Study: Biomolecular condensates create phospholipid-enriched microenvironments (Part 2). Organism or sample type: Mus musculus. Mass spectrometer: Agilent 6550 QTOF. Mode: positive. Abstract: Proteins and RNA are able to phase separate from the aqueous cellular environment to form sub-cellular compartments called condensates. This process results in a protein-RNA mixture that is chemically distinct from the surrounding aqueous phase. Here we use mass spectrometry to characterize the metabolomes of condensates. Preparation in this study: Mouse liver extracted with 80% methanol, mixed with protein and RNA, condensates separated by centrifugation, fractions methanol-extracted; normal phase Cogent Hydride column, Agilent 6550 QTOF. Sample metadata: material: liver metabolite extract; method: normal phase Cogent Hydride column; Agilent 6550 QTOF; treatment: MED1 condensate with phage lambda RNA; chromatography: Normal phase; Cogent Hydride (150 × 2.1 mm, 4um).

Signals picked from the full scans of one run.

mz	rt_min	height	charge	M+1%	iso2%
237.1	2.16	3.1e4	-	-	-
245.2	2.18	3.3e4	-	-	-
288.2	2.18	2.0e4	-	-	-
260.2	2.23	2.7e4	-	-	-
146.1	2.23	2.3e4	-	-	-
383.3	2.23	1.9e4	-	-	-
860.7	2.25	2.4e4	-	-	-
270.3	2.25	1.7e4	-	-	-
198.2	2.28	1.6e4	-	-	-
614.5	2.30	2.9e4	-	-	-
316.2	2.30	2.0e4	-	-	-
561.1	2.30	1.9e4	-	-	-
155.1	2.30	1.6e4	-	-	-
251.2	2.35	1.6e4	-	-	-
300.2	2.38	2.9e4	-	-	-
136.1	2.38	2.7e4	-	-	-
639.1	2.38	1.7e4	-	-	-
746.6	2.40	3.0e4	-	-	-
216.2	2.40	1.9e4	-	-	-
172.1	2.41	2.1e4	-	-	-
658.5	2.51	2.8e4	-	-	-
345.1	2.51	1.5e4	-	-	-
902.2	2.53	2.3e4	-	-	-
475.3	2.54	2.0e4	-	-	-
153.0	2.58	1.8e4	-	-	-
538.3	2.59	3.3e4	-	-	-
439.1	2.59	1.7e4	-	-	-
301.2	2.61	2.3e4	-	-	-
785.5	2.61	1.6e4	-	-	-
904.7	2.63	2.2e4	-	-	-
198.1	2.69	1.9e4	-	-	-
276.2	2.71	2.5e4	-	-	-
790.6	2.71	2.0e4	-	-	-
383.3	2.71	1.7e4	-	-	-
239.2	2.71	1.7e4	-	-	-
216.2	2.73	2.4e4	-	-	-
183.1	2.73	2.0e4	-	-	-
287.2	2.74	2.4e4	-	-	-
225.2	2.74	2.3e4	-	-	-
211.1	2.74	2.2e4	-	-	-
702.5	2.74	2.1e4	-	-	-
251.2	2.74	1.8e4	-	-	-
655.3	2.74	1.8e4	-	-	-
109.1	2.74	1.6e4	-	-	-
270.3	2.74	1.6e4	-	-	-
272.2	2.76	2.0e4	-	-	-
332.2	2.76	2.0e4	-	-	-
316.2	2.76	1.9e4	-	-	-
199.2	2.78	2.3e4	-	-	-
253.2	2.78	2.1e4	-	-	-
273.2	2.78	2.0e4	-	-	-
267.2	2.78	1.9e4	-	-	-
215.1	2.78	1.8e4	-	-	-
258.2	2.78	1.8e4	-	-	-
246.2	2.79	2.8e4	-	-	-
149.0	2.79	2.3e4	-	-	-
300.3	2.79	2.3e4	-	-	-
328.3	2.79	2.2e4	-	-	-
253.2	2.79	2.1e4	-	-	-
111.0	2.79	1.9e4	-	-	-
637.3	2.79	1.9e4	-	-	-
273.2	2.79	1.8e4	-	-	-
151.1	2.81	3.3e4	-	-	-
167.1	2.81	2.1e4	-	-	-
383.3	2.81	1.8e4	-	-	-
318.2	2.81	1.7e4	-	-	-
325.3	2.83	2.3e4	-	-	-
358.3	2.83	2.0e4	-	-	-
416.2	2.83	1.9e4	-	-	-
197.1	2.83	1.7e4	-	-	-
142.0	2.84	3.0e4	-	-	-
329.3	2.84	2.8e4	-	-	-
95.1	2.84	2.4e4	-	-	-
259.2	2.84	2.2e4	-	-	-
374.3	2.84	2.1e4	-	-	-
232.2	2.84	2.0e4	-	-	-
372.3	2.84	2.0e4	-	-	-
200.1	2.84	1.9e4	-	-	-
237.2	2.84	1.9e4	-	-	-
239.2	2.84	1.8e4	-	-	-
225.2	2.84	1.8e4	-	-	-
316.1	2.84	1.7e4	-	-	-
301.2	2.86	3.2e4	-	-	-
432.2	2.86	2.5e4	-	-	-
346.3	2.86	2.3e4	-	-	-
286.2	2.86	2.1e4	-	-	-
369.3	2.86	1.8e4	-	-	-
388.3	2.86	1.8e4	-	-	-
97.1	2.86	1.7e4	-	-	-
360.3	2.88	2.1e4	-	-	-
357.3	2.88	2.1e4	-	-	-
342.3	2.89	2.1e4	-	-	-
369.3	2.91	2.4e4	-	-	-
383.3	2.91	2.0e4	-	-	-
302.2	2.91	1.9e4	-	-	-
353.3	2.92	2.0e4	-	-	-
153.1	2.94	3.0e4	-	-	-
697.3	3.04	1.8e4	-	-	-
329.3	3.06	2.5e4	-	-	-
948.7	3.07	1.8e4	-	-	-
